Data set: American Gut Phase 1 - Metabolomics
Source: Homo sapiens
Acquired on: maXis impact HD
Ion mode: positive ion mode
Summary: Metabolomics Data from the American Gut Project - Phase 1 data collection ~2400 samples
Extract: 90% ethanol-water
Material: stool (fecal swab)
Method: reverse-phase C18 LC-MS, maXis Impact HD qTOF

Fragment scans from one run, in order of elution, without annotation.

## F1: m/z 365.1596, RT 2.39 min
m_z <- c(171.1429, 260.1412, 319.1378, 363.1622, 365.1586)
int <- c(2, 2, 5, 100, 40)

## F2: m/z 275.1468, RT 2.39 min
m_z <- c(125.0834, 134.0556, 145.0136, 174.1251, 174.9888, 187.0570, 191.0682, 216.0437, 221.0977, 222.0877, 223.0025, 233.1084, 240.0633, 253.0355, 275.1492)
int <- c(5, 7, 15, 8, 8, 8, 10, 7, 7, 9, 8, 5, 8, 9, 100)

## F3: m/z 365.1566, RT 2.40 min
m_z <- c(163.0280, 183.0789, 189.1500, 251.1499, 262.0023, 277.0930, 305.1656, 363.1626, 365.1573)
int <- c(1, 2, 1, 1, 1, 1, 2, 46, 100)

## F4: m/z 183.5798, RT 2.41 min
m_z <- c(89.0605, 97.9706, 100.0271, 100.9932, 107.0857, 117.0366, 126.0232, 126.0428, 135.0460, 137.0120, 139.0518, 145.0186, 146.0180, 147.0191, 148.0578, 152.0614, 160.0565, 161.0646, 162.0643, 163.0306, 175.0004, 179.8079, 181.0372, 181.8765)
int <- c(2, 2, 2, 3, 2, 2, 3, 17, 9, 5, 34, 13, 2, 2, 14, 4, 4, 100, 5, 8, 3, 2, 11, 3)

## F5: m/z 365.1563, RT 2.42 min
m_z <- c(305.1556, 306.1601, 363.1618, 365.1572)
int <- c(10, 2, 100, 27)

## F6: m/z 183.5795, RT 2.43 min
m_z <- c(91.0260, 107.9011, 114.9637, 117.0425, 119.0018, 119.8615, 126.0442, 131.9774, 135.0471, 139.0512, 140.0543, 145.0176, 148.0554, 152.0603, 161.0125, 161.0656, 163.0302, 163.0643, 174.0668, 174.9439, 181.0383)
int <- c(3, 3, 2, 2, 4, 3, 14, 2, 2, 18, 3, 9, 17, 3, 5, 100, 28, 4, 2, 2, 10)

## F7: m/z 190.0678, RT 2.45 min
m_z <- c(95.0837, 114.9695, 126.0412, 134.0198, 139.0557, 147.0226, 148.0580, 152.0632, 158.9957, 161.0647, 163.0270, 167.9793, 168.0561, 178.9972, 190.0686)
int <- c(1, 2, 3, 2, 6, 2, 5, 4, 1, 27, 2, 1, 5, 1, 100)

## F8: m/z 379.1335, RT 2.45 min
m_z <- c(207.0551, 233.0656, 277.0984, 319.1381, 320.1392, 377.1432, 379.1324)
int <- c(4, 2, 2, 14, 5, 100, 45)

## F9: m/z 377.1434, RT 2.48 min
m_z <- c(95.0742, 109.0996, 149.0595, 177.0389, 180.1481, 213.0577, 219.0734, 227.1991, 228.2047, 229.0704, 241.9721, 243.0757, 260.9458, 266.1750, 295.0742, 319.1386, 320.1429, 321.0972, 321.1453, 331.0502, 337.0217, 339.0489, 348.7120, 351.1446, 354.0590, 361.2110, 363.9964, 377.1410)
int <- c(1, 1, 1, 1, 1, 1, 1, 2, 1, 1, 1, 2, 1, 2, 1, 11, 1, 1, 1, 1, 1, 1, 1, 2, 1, 1, 1, 100)

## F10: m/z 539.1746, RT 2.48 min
m_z <- c(142.9353, 143.0090, 164.0718, 171.0642, 177.1178, 283.1214, 287.1482, 289.1505, 294.9058, 307.1011, 331.2351, 331.9978, 387.4161, 397.1867, 419.2213, 420.2265, 426.3686, 436.2181, 437.2343, 438.2296, 439.2470, 468.0988, 481.3399, 491.1553, 505.7433, 521.2274, 537.1992, 539.1748)
int <- c(2, 1, 1, 2, 2, 2, 1, 1, 2, 1, 2, 1, 1, 1, 10, 3, 2, 1, 4, 1, 3, 1, 1, 1, 1, 1, 2, 100)

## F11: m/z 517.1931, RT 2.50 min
m_z <- c(147.1121, 158.0370, 174.1113, 211.1156, 248.0371, 261.0462, 263.1436, 273.1968, 275.0522, 280.1003, 281.1626, 285.8773, 295.1193, 307.1135, 321.1153, 341.0324, 356.4390, 368.0869, 383.1610, 384.4004, 437.2348, 438.2379, 439.2436, 440.0281, 450.0916, 450.1936, 488.2502, 514.1458)
int <- c(2, 2, 2, 3, 3, 4, 3, 3, 3, 3, 2, 3, 4, 3, 3, 2, 3, 2, 3, 3, 100, 12, 11, 6, 3, 2, 3, 3)

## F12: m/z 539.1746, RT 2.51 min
m_z <- c(133.0840, 138.0487, 177.0392, 216.0792, 241.0711, 243.1267, 254.0463, 318.1172, 353.1509, 387.1623, 392.1673, 404.9328, 413.1536, 414.1129, 419.2261, 420.1217, 420.2457, 437.2251, 439.2399, 460.2109, 472.9454, 477.1125, 494.2330, 504.2127, 504.5110, 523.2532, 537.5137, 539.1756)
int <- c(2, 2, 2, 2, 2, 2, 2, 2, 2, 2, 2, 2, 2, 2, 10, 2, 4, 3, 4, 2, 2, 2, 2, 2, 2, 4, 2, 100)

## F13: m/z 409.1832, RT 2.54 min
m_z <- c(319.1393, 407.1890, 409.1831)
int <- c(3, 69, 100)

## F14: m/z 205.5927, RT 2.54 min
m_z <- c(100.9915, 107.9782, 113.0371, 126.0422, 139.0522, 145.0139, 148.0547, 152.0606, 156.8631, 160.0583, 161.0647, 163.0264, 172.2198, 181.0365, 183.0777, 184.0727, 187.1584, 189.0441, 196.0857, 199.0498)
int <- c(5, 3, 4, 6, 15, 6, 7, 3, 3, 4, 53, 12, 5, 11, 100, 4, 4, 18, 3, 4)

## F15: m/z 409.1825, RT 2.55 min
m_z <- c(233.0700, 349.1843, 407.1329, 407.1890, 409.1842)
int <- c(2, 8, 3, 100, 99)

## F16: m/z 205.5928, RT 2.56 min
m_z <- c(89.0599, 100.9864, 104.0309, 117.0055, 117.0398, 119.0012, 126.0444, 135.0464, 139.0514, 140.0570, 141.0462, 145.0195, 148.0583, 149.0559, 152.0633, 156.0128, 161.0639, 162.0714, 163.0269, 163.0659, 164.9148, 174.0688, 181.0356, 183.0785, 189.0438, 195.0485, 196.0866, 203.1543)
int <- c(3, 5, 3, 4, 3, 4, 5, 3, 15, 6, 3, 9, 14, 3, 3, 3, 70, 6, 28, 4, 5, 3, 12, 100, 9, 3, 5, 3)

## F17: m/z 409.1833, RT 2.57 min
m_z <- c(349.1824, 350.1876, 407.1886, 409.1854)
int <- c(12, 2, 100, 14)

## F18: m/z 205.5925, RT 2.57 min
m_z <- c(113.0359, 126.0427, 135.0506, 139.0501, 145.0191, 148.0569, 152.0611, 160.0546, 161.0650, 163.0270, 163.0606, 171.9829, 181.0141, 181.0384, 183.0798, 189.0431, 191.0118, 193.8268, 194.0749)
int <- c(3, 11, 3, 14, 5, 5, 4, 5, 69, 16, 4, 5, 4, 10, 100, 19, 4, 3, 3)

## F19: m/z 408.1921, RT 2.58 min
m_z <- c(349.1835, 350.1879, 408.1921)
int <- c(51, 7, 100)

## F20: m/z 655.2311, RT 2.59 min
m_z <- c(87.0441, 89.0603, 103.0393, 133.0875, 156.0106, 177.1132, 191.0879, 271.0324, 272.0276, 273.0276, 287.0663, 289.1197, 304.1644, 337.2099, 339.2016, 363.0263, 367.1963, 385.2090, 386.2106, 387.2157, 535.0228)
int <- c(4, 9, 15, 12, 19, 9, 6, 27, 3, 4, 2, 3, 2, 3, 6, 3, 3, 100, 25, 3, 3)

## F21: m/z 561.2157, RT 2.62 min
m_z <- c(125.0579, 189.0717, 197.1030, 237.0527, 257.0869, 267.0511, 291.1895, 293.0122, 309.9826, 322.1446, 331.1271, 369.0083, 369.2287, 394.0762, 419.1571, 443.0939, 445.1539, 481.1705, 481.2634, 482.2698, 491.1982, 505.1570, 533.3038, 540.1436, 544.1401, 545.2570, 545.8763, 559.2531)
int <- c(5, 5, 9, 5, 5, 6, 6, 8, 5, 5, 5, 9, 5, 10, 5, 6, 5, 5, 100, 11, 6, 6, 6, 5, 5, 8, 5, 16)

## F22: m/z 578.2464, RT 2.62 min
m_z <- c(93.0720, 159.1219, 199.1137, 206.9362, 207.0537, 211.1363, 233.0743, 241.0419, 251.0808, 259.2383, 311.1212, 321.0000, 321.1268, 323.0818, 388.9670, 410.1841, 445.1725, 453.1970, 463.2586, 481.2160, 481.2609, 482.2658, 483.2703, 485.2776, 495.2466, 497.2228, 512.2746, 549.2271)
int <- c(4, 6, 4, 4, 9, 5, 5, 4, 7, 4, 5, 6, 5, 4, 4, 5, 4, 4, 5, 7, 100, 36, 13, 4, 6, 11, 5, 4)

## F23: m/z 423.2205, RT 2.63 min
m_z <- c(91.0522, 130.0626, 161.0088, 185.1331, 263.1089, 324.1493, 329.1372, 355.2119, 362.9688, 363.1592, 364.1640, 365.0534, 375.1640, 382.0943, 412.1408, 421.1672, 421.2191, 423.2206)
int <- c(3, 2, 2, 2, 2, 2, 2, 3, 2, 18, 2, 3, 3, 2, 3, 100, 4, 81)

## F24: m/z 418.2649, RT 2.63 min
m_z <- c(87.0442, 91.0680, 103.0357, 120.0642, 121.0951, 131.0808, 133.0846, 135.0942, 147.0660, 165.1125, 166.0942, 168.0746, 168.9604, 175.0951, 187.1079, 251.1411, 267.0443, 283.1689, 294.1779, 296.1850, 327.2007, 339.2012, 353.1780, 363.1583, 371.2237, 390.0940, 401.1878, 416.2063)
int <- c(46, 31, 80, 31, 31, 40, 100, 31, 73, 33, 34, 34, 34, 53, 34, 49, 36, 56, 36, 35, 38, 54, 47, 67, 32, 34, 33, 98)

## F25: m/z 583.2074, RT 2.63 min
m_z <- c(89.0586, 159.1221, 180.9494, 199.1146, 213.0228, 235.1033, 265.1149, 283.0737, 284.1827, 293.0046, 296.0939, 307.0723, 358.9850, 376.1805, 410.0383, 420.9430, 450.1812, 457.1859, 463.2493, 464.2610, 503.2412, 514.3310, 534.0777, 537.1149, 565.5146, 567.2693, 581.2275, 583.1991)
int <- c(8, 9, 9, 22, 10, 15, 9, 8, 8, 8, 8, 8, 10, 12, 11, 11, 11, 8, 15, 14, 12, 13, 11, 8, 8, 21, 10, 100)

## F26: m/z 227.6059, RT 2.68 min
m_z <- c(126.0430, 139.0509, 145.0166, 148.0586, 152.0576, 161.0641, 163.0266, 174.0724, 177.0061, 181.0377, 183.0798, 189.0420, 196.0845, 205.0905, 207.0526, 225.0664)
int <- c(6, 16, 13, 8, 3, 41, 19, 9, 4, 17, 49, 19, 13, 100, 38, 9)

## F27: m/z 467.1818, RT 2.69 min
m_z <- c(109.0629, 133.9721, 145.0157, 163.0266, 175.0688, 207.0520, 209.0895, 219.0314, 233.0669, 247.0789, 249.0455, 251.0099, 251.0611, 251.0843, 265.0869, 273.3233, 277.0957, 300.0454, 307.0829, 318.1072, 337.0355, 355.1330, 363.1372, 407.1781, 409.1002, 438.1320, 465.1897, 467.1834)
int <- c(2, 2, 3, 5, 2, 6, 2, 2, 2, 2, 2, 2, 3, 5, 2, 2, 7, 2, 2, 2, 2, 2, 4, 3, 2, 2, 18, 100)

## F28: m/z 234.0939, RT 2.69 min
m_z <- c(103.0242, 119.0279, 135.9949, 138.0349, 138.8866, 139.0522, 145.0198, 147.0394, 148.0371, 155.0494, 160.0453, 160.9906, 161.0637, 164.0814, 168.0545, 174.0743, 177.0415, 178.9992, 182.0630, 183.0782, 196.0851, 197.0571, 204.9267, 205.0164, 205.0930, 207.0524, 225.0920, 234.0938)
int <- c(3, 3, 3, 6, 3, 15, 3, 9, 3, 3, 3, 3, 19, 3, 4, 4, 8, 4, 6, 15, 7, 4, 3, 4, 8, 4, 3, 100)

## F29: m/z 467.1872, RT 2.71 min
m_z <- c(189.0429, 257.1070, 277.1019, 298.1362, 313.0589, 330.0628, 349.2010, 407.1877, 408.1958, 465.1947, 467.1863)
int <- c(3, 3, 2, 2, 2, 2, 2, 21, 7, 100, 47)

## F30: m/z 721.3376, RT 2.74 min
m_z <- c(255.0942, 331.1733, 363.0663, 367.1139, 384.1367, 410.9735, 419.2366, 437.2394, 439.1246, 467.1398, 485.3118, 487.1261, 499.1849, 517.1815, 525.2919, 544.1526, 569.3276, 571.3272, 612.4362, 631.7632, 637.1212, 639.1200, 657.0913, 673.9544, 700.3585, 700.9176, 701.0048, 721.3376)
int <- c(9, 19, 9, 10, 10, 8, 8, 7, 9, 9, 13, 9, 7, 9, 7, 9, 7, 7, 7, 8, 7, 9, 8, 8, 15, 7, 7, 100)

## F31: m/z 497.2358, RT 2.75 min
m_z <- c(159.0699, 249.1230, 251.2684, 253.1455, 266.0950, 267.1077, 277.0900, 322.0052, 407.1978, 410.1794, 416.0803, 451.2090, 495.1073, 495.2411, 497.2352)
int <- c(1, 1, 1, 1, 1, 1, 1, 1, 1, 2, 1, 2, 1, 45, 100)

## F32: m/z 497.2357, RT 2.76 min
m_z <- c(133.0872, 149.0282, 173.1367, 246.0794, 251.0905, 277.0980, 407.1815, 427.4837, 432.3615, 437.2391, 451.2153, 484.7203, 495.2401, 497.2352)
int <- c(1, 1, 1, 1, 1, 1, 1, 1, 1, 1, 1, 1, 32, 100)

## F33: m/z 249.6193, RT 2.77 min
m_z <- c(89.0603, 139.0507, 145.0173, 148.0573, 161.0106, 161.0646, 163.0284, 174.0716, 181.0380, 183.0774, 187.0273, 189.0420, 196.0834, 205.0911, 207.0544, 225.0646, 227.1044, 233.0684)
int <- c(6, 13, 25, 5, 5, 36, 34, 8, 13, 16, 6, 26, 12, 34, 50, 13, 100, 38)

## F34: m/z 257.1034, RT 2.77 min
m_z <- c(89.0593, 116.9595, 125.0255, 138.0342, 146.0373, 147.0380, 148.0372, 152.0578, 159.0490, 159.9785, 160.0492, 161.9931, 174.0750, 177.1265, 178.9979, 182.0591, 184.0473, 203.0018, 204.0732, 205.0143, 206.9980, 223.0276, 229.0285, 231.0376, 235.0888, 240.1903, 249.0410, 257.1038)
int <- c(4, 4, 14, 13, 12, 33, 7, 5, 5, 4, 32, 5, 4, 4, 13, 23, 5, 4, 25, 36, 4, 4, 4, 4, 8, 5, 11, 100)

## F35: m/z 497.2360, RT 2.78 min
m_z <- c(437.2367, 438.2396, 495.2414, 497.2368)
int <- c(10, 3, 100, 26)

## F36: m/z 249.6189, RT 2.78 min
m_z <- c(126.0455, 139.0514, 145.0173, 161.0625, 162.0659, 163.0278, 174.0720, 181.0386, 183.0795, 189.0446, 196.0854, 197.0889, 205.0919, 207.0552, 225.0650, 227.1034, 233.0713, 237.0662)
int <- c(6, 15, 10, 27, 6, 44, 13, 12, 24, 22, 14, 6, 65, 67, 8, 100, 37, 5)

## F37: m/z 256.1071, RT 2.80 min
m_z <- c(135.0293, 139.0536, 146.0413, 147.0371, 148.0549, 152.1131, 159.0539, 160.0486, 161.0659, 163.0280, 168.0590, 174.0471, 174.0727, 177.0557, 181.0620, 183.0767, 187.0802, 189.0419, 203.0786, 205.0144, 205.0492, 205.0868, 207.0618, 218.0931, 227.1039, 233.0599, 233.0793, 256.1088)
int <- c(5, 4, 8, 13, 8, 5, 5, 9, 20, 4, 11, 4, 9, 4, 8, 14, 4, 5, 11, 5, 4, 15, 6, 4, 10, 6, 4, 100)

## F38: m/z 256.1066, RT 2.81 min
m_z <- c(129.9712, 137.0602, 139.0492, 141.0516, 146.0434, 148.1081, 151.0337, 152.0591, 155.0461, 160.0462, 161.0638, 163.0282, 168.0518, 177.0558, 179.0142, 181.0384, 182.0561, 183.0800, 205.0929, 207.0636, 212.0898, 227.1008, 232.9213, 234.0939, 239.0828, 239.1547, 251.0785, 256.1082)
int <- c(5, 6, 7, 8, 18, 5, 9, 7, 13, 6, 24, 10, 20, 5, 5, 5, 6, 20, 18, 5, 8, 11, 5, 12, 5, 5, 12, 100)

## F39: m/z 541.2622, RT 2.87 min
m_z <- c(481.2617, 482.2648, 539.2678, 541.2643)
int <- c(11, 2, 100, 28)

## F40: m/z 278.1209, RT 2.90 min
m_z <- c(86.9757, 89.0511, 108.0435, 120.0796, 126.0452, 132.0440, 138.0309, 139.0525, 147.0369, 148.0533, 159.0509, 160.0468, 160.9746, 166.0862, 168.0545, 177.0629, 181.0477, 183.0813, 203.0801, 205.0924, 213.0308, 214.9429, 225.0938, 227.1029, 233.0690, 247.0354, 255.0049, 278.1203)
int <- c(6, 6, 6, 20, 6, 6, 9, 6, 9, 7, 13, 6, 6, 7, 10, 5, 7, 14, 5, 28, 9, 6, 5, 20, 6, 7, 6, 100)

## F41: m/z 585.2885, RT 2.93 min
m_z <- c(120.0756, 133.0671, 133.0887, 169.0978, 178.9993, 235.0748, 277.0937, 293.1399, 481.2524, 494.0287, 516.4246, 539.2687, 550.2216, 583.1993, 583.2953, 585.2888)
int <- c(1, 1, 1, 1, 1, 1, 1, 1, 1, 1, 1, 1, 1, 1, 20, 100)

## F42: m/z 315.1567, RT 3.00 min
m_z <- c(89.0600, 133.0851, 145.0169, 161.0644, 163.0267, 166.0906, 174.0732, 177.1107, 181.0361, 183.0779, 189.0428, 196.0858, 205.0925, 207.0530, 218.1055, 225.0637, 227.1034, 233.0697, 240.1096, 249.1148, 251.0779, 262.1245, 271.1310, 277.0971, 278.1010, 293.1432, 303.1082, 315.1569)
int <- c(4, 1, 2, 2, 3, 1, 1, 1, 2, 2, 2, 3, 1, 7, 2, 2, 1, 3, 3, 1, 8, 2, 4, 3, 1, 11, 2, 100)

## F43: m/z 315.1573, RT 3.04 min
m_z <- c(89.0595, 123.1151, 133.0845, 139.0517, 161.0609, 163.0286, 166.0897, 174.0717, 183.0785, 188.1013, 189.0456, 205.0928, 207.0544, 218.0960, 221.1411, 231.0510, 233.0678, 234.0733, 251.0755, 262.1252, 271.1252, 277.0964, 278.1005, 285.1609, 293.1459, 296.6859, 307.1762, 315.1574)
int <- c(8, 1, 3, 1, 4, 4, 4, 2, 2, 4, 2, 3, 7, 2, 1, 1, 5, 1, 6, 1, 2, 4, 1, 2, 9, 1, 2, 100)

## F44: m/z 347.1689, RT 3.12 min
m_z <- c(89.0592, 99.0820, 113.9520, 138.0328, 141.0757, 147.0359, 148.0369, 150.0917, 160.0487, 169.0989, 177.0663, 180.9991, 182.0555, 186.0604, 187.0045, 204.0707, 206.0738, 226.0937, 228.2330, 233.0692, 265.1021, 295.0965, 299.1324, 311.0877, 322.0082, 345.1583, 345.6577, 347.1681)
int <- c(3, 3, 2, 2, 2, 4, 2, 2, 2, 3, 2, 2, 2, 2, 2, 3, 2, 4, 2, 4, 3, 3, 3, 2, 2, 6, 5, 100)

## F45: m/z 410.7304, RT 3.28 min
m_z <- c(89.0590, 103.0395, 133.0849, 144.0740, 147.0391, 151.0706, 159.0434, 166.0901, 173.0833, 177.1101, 181.0712, 188.1019, 190.0935, 191.0898, 195.0950, 204.0733, 206.0182, 210.0928, 210.1162, 217.1064, 232.1274, 239.1178, 261.1316, 262.1269, 296.2094, 402.2136, 402.7203, 408.2126)
int <- c(100, 25, 64, 29, 29, 17, 16, 35, 26, 36, 19, 57, 16, 15, 40, 24, 16, 15, 29, 39, 17, 38, 17, 16, 13, 28, 16, 18)

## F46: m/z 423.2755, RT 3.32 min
m_z <- c(80.0552, 87.0424, 89.0588, 102.0670, 107.0708, 133.0856, 134.0895, 144.0778, 166.0923, 177.1117, 188.1049, 199.1275, 210.1159, 221.1373, 232.1279, 243.1544, 254.1453, 265.1655, 362.2318, 403.2118, 406.2498, 406.7541, 414.7634, 415.2575, 417.2400, 417.7446, 421.2207, 421.7295)
int <- c(10, 7, 100, 7, 6, 74, 8, 16, 26, 35, 23, 15, 27, 23, 13, 9, 14, 12, 5, 10, 34, 19, 18, 10, 43, 12, 14, 7)

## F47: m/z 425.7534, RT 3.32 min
m_z <- c(89.0592, 90.0627, 133.0851, 134.0877, 144.0781, 166.0896, 173.0776, 177.1116, 188.1031, 195.0931, 199.1237, 210.1171, 217.1034, 221.1378, 232.1297, 254.1433, 265.1687, 276.1550, 283.1734, 395.2264, 403.2109, 406.2491, 406.7569, 414.7645, 415.2590, 417.2399, 417.7421, 418.2444)
int <- c(100, 5, 77, 6, 36, 48, 5, 35, 33, 6, 6, 35, 5, 20, 28, 18, 7, 13, 5, 9, 5, 14, 11, 6, 4, 64, 29, 9)

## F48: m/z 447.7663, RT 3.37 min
m_z <- c(87.0425, 89.0588, 102.0700, 107.0712, 133.0863, 134.0887, 144.0767, 166.0901, 175.0979, 177.1117, 188.1027, 210.1156, 221.1392, 232.1315, 233.0690, 254.1454, 265.1645, 276.1560, 277.0926, 395.2337, 417.2390, 428.2635, 428.7690, 436.7719, 437.2802, 439.2556, 439.7557, 440.2579)
int <- c(5, 100, 6, 7, 89, 6, 26, 41, 7, 43, 41, 47, 22, 19, 6, 20, 13, 10, 8, 8, 7, 13, 6, 8, 6, 65, 34, 7)

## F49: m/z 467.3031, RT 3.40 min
m_z <- c(80.0548, 87.0446, 89.0588, 102.0676, 124.0795, 133.0851, 144.0754, 155.1003, 166.0901, 177.1108, 188.1036, 199.1264, 210.1162, 221.1391, 232.1304, 233.0697, 243.1525, 254.1401, 265.1637, 450.2742, 450.7780, 458.7881, 459.2888, 459.7806, 461.2673, 461.7688, 465.2523, 465.7530)
int <- c(7, 7, 71, 6, 9, 100, 12, 7, 29, 42, 18, 13, 20, 29, 11, 6, 8, 13, 11, 13, 10, 26, 21, 6, 47, 20, 22, 7)

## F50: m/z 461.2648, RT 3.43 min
m_z <- c(80.0543, 87.0420, 89.0586, 90.0611, 107.0720, 113.0579, 124.0829, 129.0754, 133.0848, 138.0596, 144.0766, 146.0948, 155.1004, 166.0902, 175.0953, 177.1119, 188.1020, 199.1255, 210.1182, 221.1419, 232.1335, 239.1444, 265.1660, 314.1588, 320.0399, 412.2667, 450.2844, 461.2666)
int <- c(5, 12, 79, 7, 5, 7, 14, 6, 100, 5, 10, 13, 24, 37, 10, 63, 31, 15, 17, 34, 16, 7, 9, 7, 6, 5, 7, 11)

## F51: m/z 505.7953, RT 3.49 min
m_z <- c(80.0545, 87.0437, 89.0594, 90.0626, 91.0761, 124.0806, 131.0706, 133.0851, 134.0882, 144.0778, 155.1017, 166.0910, 175.0952, 177.1115, 178.1151, 188.1045, 199.1248, 210.1157, 221.1370, 232.1311, 243.1512, 254.1441, 265.1671, 276.1571, 481.2571, 494.8063, 495.3082, 503.3160)
int <- c(4, 4, 100, 3, 3, 8, 8, 84, 8, 18, 5, 27, 10, 61, 7, 23, 15, 25, 19, 10, 14, 8, 5, 4, 4, 3, 4, 5)
